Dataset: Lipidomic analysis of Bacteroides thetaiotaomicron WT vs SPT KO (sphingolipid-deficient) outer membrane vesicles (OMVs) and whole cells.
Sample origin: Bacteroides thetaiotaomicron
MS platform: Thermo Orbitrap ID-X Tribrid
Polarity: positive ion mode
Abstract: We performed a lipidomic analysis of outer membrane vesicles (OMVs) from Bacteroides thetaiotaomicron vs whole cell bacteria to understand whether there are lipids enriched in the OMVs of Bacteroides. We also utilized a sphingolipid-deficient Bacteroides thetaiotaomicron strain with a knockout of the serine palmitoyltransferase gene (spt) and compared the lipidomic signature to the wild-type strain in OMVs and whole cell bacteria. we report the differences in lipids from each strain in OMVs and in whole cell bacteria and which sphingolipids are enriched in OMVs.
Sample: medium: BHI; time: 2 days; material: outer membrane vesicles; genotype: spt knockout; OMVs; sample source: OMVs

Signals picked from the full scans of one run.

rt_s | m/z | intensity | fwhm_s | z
226 | 313.178 | 6.2e4 | 1 | -
226 | 596.473 | 4.8e4 | 2 | -
226 | 243.159 | 1.7e5 | 4 | 1
226 | 256.300 | 1.3e5 | 2 | -
226 | 580.297 | 1.2e5 | 2 | -
226 | 838.407 | 1.1e5 | 2 | -
226 | 478.301 | 1.0e5 | 4 | -
226 | 335.221 | 6.5e4 | 4 | -
226 | 447.062 | 5.1e4 | 2 | -
226 | 357.204 | 4.9e4 | 2 | -
226 | 225.149 | 2.4e5 | 4 | -
226 | 362.233 | 1.4e5 | 2 | 1
226 | 309.170 | 1.0e5 | 2 | -
226 | 253.180 | 7.8e4 | 3 | -
226 | 287.123 | 7.7e4 | 4 | -
226 | 396.296 | 7.3e4 | 5 | -
226 | 371.076 | 7.1e4 | 4 | -
226 | 363.109 | 6.0e4 | 4 | -
226 | 433.046 | 5.2e4 | 4 | -
226 | 520.348 | 4.9e4 | 2 | -
227 | 538.431 | 3.2e5 | 2 | 1
227 | 582.458 | 2.8e5 | 2 | 1
227 | 295.227 | 2.7e5 | 4 | 1
227 | 381.225 | 2.3e5 | 2 | 1
227 | 265.141 | 1.3e5 | 4 | -
227 | 313.237 | 1.1e5 | 2 | -
227 | 652.427 | 5.8e4 | 2 | -
227 | 608.401 | 5.4e4 | 2 | -
227 | 564.374 | 5.1e4 | 2 | -
227 | 399.220 | 4.9e4 | 2 | -
227 | 774.384 | 4.8e4 | 2 | 2
227 | 432.368 | 3.1e5 | 3 | 1
227 | 254.211 | 2.4e5 | 2 | 1
227 | 1068.486 | 2.3e5 | 2 | 1
227 | 543.260 | 2.3e5 | 2 | 2
227 | 626.484 | 1.9e5 | 2 | 1
227 | 349.094 | 1.0e5 | 5 | -
227 | 670.510 | 9.4e4 | 2 | 1
227 | 534.747 | 8.4e4 | 2 | -
227 | 766.385 | 7.9e4 | 2 | -
227 | 368.301 | 7.6e4 | 3 | -
227 | 272.222 | 5.0e4 | 3 | -
228 | 296.220 | 1.4e5 | 2 | -
228 | 483.220 | 1.2e5 | 4 | -
228 | 792.365 | 7.7e4 | 2 | -
228 | 313.132 | 6.3e4 | 4 | -
228 | 324.274 | 6.3e4 | 2 | -
228 | 846.443 | 2.5e5 | 2 | 1
228 | 316.285 | 2.5e5 | 2 | -
228 | 276.196 | 2.4e5 | 3 | 1
228 | 996.464 | 1.7e5 | 2 | 1
228 | 352.925 | 1.1e5 | 32 | -
228 | 285.290 | 1.0e5 | 2 | -
228 | 518.333 | 1.0e5 | 3 | -
228 | 385.050 | 8.1e4 | 4 | -
228 | 475.034 | 6.5e4 | 4 | -
228 | 446.911 | 6.5e4 | 4 | -
228 | 271.274 | 6.1e4 | 2 | -
228 | 243.196 | 6.1e4 | 3 | -
228 | 504.838 | 5.6e4 | 4 | -
228 | 306.204 | 5.4e4 | 5 | -
228 | 378.321 | 5.3e4 | 2 | -
228 | 392.940 | 4.8e4 | 2 | -
228 | 672.453 | 4.8e4 | 2 | -
228 | 596.437 | 2.6e5 | 2 | 1
228 | 422.348 | 2.4e5 | 2 | -
228 | 256.227 | 2.4e5 | 2 | 1
228 | 640.463 | 1.8e5 | 2 | 1
228 | 362.327 | 1.7e5 | 2 | -
228 | 694.365 | 1.2e5 | 2 | -
228 | 387.047 | 8.8e4 | 4 | -
228 | 684.489 | 8.3e4 | 2 | -
228 | 357.225 | 8.2e4 | 3 | -
228 | 435.236 | 7.3e4 | 2 | -
228 | 346.310 | 6.8e4 | 2 | -
228 | 443.206 | 6.0e4 | 2 | -
228 | 392.881 | 5.3e4 | 6 | -
228 | 550.869 | 5.3e4 | 3 | -
228 | 424.327 | 5.1e4 | 2 | -
229 | 388.342 | 2.2e5 | 3 | 1
229 | 562.359 | 1.7e5 | 2 | -
229 | 744.453 | 1.5e5 | 2 | -
229 | 656.400 | 1.0e5 | 2 | -
229 | 278.209 | 9.2e4 | 3 | -
229 | 290.268 | 8.7e4 | 2 | -
229 | 924.443 | 8.7e4 | 2 | -
229 | 359.243 | 7.4e4 | 2 | -
229 | 600.426 | 5.4e4 | 2 | -
229 | 598.453 | 2.6e5 | 2 | -
229 | 788.479 | 1.6e5 | 2 | -
229 | 628.184 | 1.6e5 | 2 | -
229 | 650.411 | 1.5e5 | 2 | 1
229 | 542.390 | 1.4e5 | 3 | 1
229 | 606.385 | 1.4e5 | 2 | 1
229 | 630.442 | 1.2e5 | 4 | 1
229 | 876.531 | 1.0e5 | 2 | -
229 | 832.505 | 1.0e5 | 2 | 1
229 | 694.437 | 8.6e4 | 2 | -
229 | 396.927 | 5.3e4 | 2 | -
229 | 415.245 | 5.0e4 | 2 | -
